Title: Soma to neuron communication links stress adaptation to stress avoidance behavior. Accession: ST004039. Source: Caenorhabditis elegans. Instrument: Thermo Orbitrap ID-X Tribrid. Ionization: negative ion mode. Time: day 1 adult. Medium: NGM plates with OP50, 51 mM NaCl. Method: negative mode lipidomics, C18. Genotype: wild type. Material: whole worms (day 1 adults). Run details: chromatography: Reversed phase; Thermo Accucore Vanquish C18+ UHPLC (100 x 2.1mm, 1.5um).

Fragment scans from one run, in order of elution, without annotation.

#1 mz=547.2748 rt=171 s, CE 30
high:
460.5082, 290.7943, 161.0796, 98.8988, 87.0094, 59.0141

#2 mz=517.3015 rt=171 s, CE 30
high:
277.9899, 234.9592, 233.0972, 215.0939, 61.9883, 59.0138, 57.0347

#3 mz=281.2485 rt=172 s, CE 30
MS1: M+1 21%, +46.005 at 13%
high:
281.2487
low:
199.1705

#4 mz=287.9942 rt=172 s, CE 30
high:
59.0138
mid:
227.9745, 203.9720

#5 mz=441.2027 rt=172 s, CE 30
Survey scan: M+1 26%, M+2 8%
high:
441.2038
mid:
425.0757
low:
397.3029, 396.3006, 165.0947, 144.8180, 90.0679, 59.0137

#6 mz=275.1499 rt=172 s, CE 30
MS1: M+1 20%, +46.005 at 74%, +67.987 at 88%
high:
275.1519, 73.0293, 59.0140
mid:
175.1893

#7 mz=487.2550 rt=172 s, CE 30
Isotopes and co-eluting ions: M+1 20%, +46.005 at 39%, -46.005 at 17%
high:
177.0951, 63.9625
mid:
426.6916, 381.0990, 128.9952, 59.0140, 57.9255

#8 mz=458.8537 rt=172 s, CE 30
high:
80.9167, 78.9187, 59.0138
mid:
343.3821, 255.2357, 201.9570, 120.0401, 113.0614, 61.9883

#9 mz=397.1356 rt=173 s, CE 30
high:
225.0070
mid:
56.2245, 53.6297

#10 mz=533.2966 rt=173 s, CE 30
high:
110.7031, 105.9990, 97.0661, 79.6648, 68.3469, 59.0138

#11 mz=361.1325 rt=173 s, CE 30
high:
301.1662, 59.0138
low:
361.1329, 285.1351, 217.0731

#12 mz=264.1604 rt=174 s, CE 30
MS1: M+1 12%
high:
264.1602
mid:
209.0081, 99.9197, 72.0796, 69.9192

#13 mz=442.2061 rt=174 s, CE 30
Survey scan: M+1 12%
high:
442.2064
mid:
426.0775
low:
349.0191, 59.0141

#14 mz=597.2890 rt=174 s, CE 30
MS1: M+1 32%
high:
373.3434, 128.3661, 110.7000, 88.8667, 66.4598

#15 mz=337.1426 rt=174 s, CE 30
high:
264.9433, 256.4350, 150.2919, 132.2277, 68.2309, 57.7412, 56.5171, 50.2044

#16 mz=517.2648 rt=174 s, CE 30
high:
435.1484, 343.2680, 339.9044, 255.0200, 215.0934, 170.9259, 61.9882, 59.0139, 56.9768
mid:
152.8923

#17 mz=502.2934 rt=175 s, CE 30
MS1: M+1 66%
high:
305.2493
mid:
284.7490, 243.2952, 199.1725, 193.0917, 129.0744

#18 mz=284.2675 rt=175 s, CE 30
high:
284.2678
mid:
212.7723, 68.5814, 60.4438, 58.7298

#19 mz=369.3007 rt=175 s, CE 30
high:
369.3059, 59.0136
mid:
232.2139, 162.0159, 113.0611

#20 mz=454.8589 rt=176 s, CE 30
high:
78.9188, 59.0138
mid:
430.5033, 201.0913, 201.0683

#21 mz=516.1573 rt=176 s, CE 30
high:
213.1509, 61.9883
mid:
318.1914, 126.0871

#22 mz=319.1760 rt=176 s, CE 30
high:
87.0092, 59.0139
mid:
317.6470, 73.0300, 63.8492, 52.7244

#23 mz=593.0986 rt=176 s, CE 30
high:
401.2740, 293.2504, 253.8436, 147.1604, 100.9334

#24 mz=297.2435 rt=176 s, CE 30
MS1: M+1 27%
high:
297.2438
low:
59.0137

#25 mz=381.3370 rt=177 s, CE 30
high:
381.3414, 59.0139
mid:
328.6782, 217.0036, 60.0172

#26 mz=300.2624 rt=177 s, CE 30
high:
285.1349, 217.0720
mid:
300.2630, 59.0135

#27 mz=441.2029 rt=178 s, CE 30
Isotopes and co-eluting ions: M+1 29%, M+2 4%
high:
441.2036
low:
397.3021, 396.2994, 384.1329, 294.1486, 59.0139

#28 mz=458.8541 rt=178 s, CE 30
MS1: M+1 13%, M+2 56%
high:
80.9167, 78.9187, 59.0138
mid:
61.9884
low:
420.6957, 410.8002, 365.7448, 284.0260, 151.9590, 143.0720, 130.1209, 78.9779

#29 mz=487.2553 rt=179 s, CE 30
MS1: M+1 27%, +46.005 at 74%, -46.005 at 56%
high:
475.5190, 295.9634, 97.0664, 59.0140
mid:
345.2995

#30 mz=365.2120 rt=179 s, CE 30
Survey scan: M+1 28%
high:
365.2128
mid:
287.7106, 162.8927, 59.0137
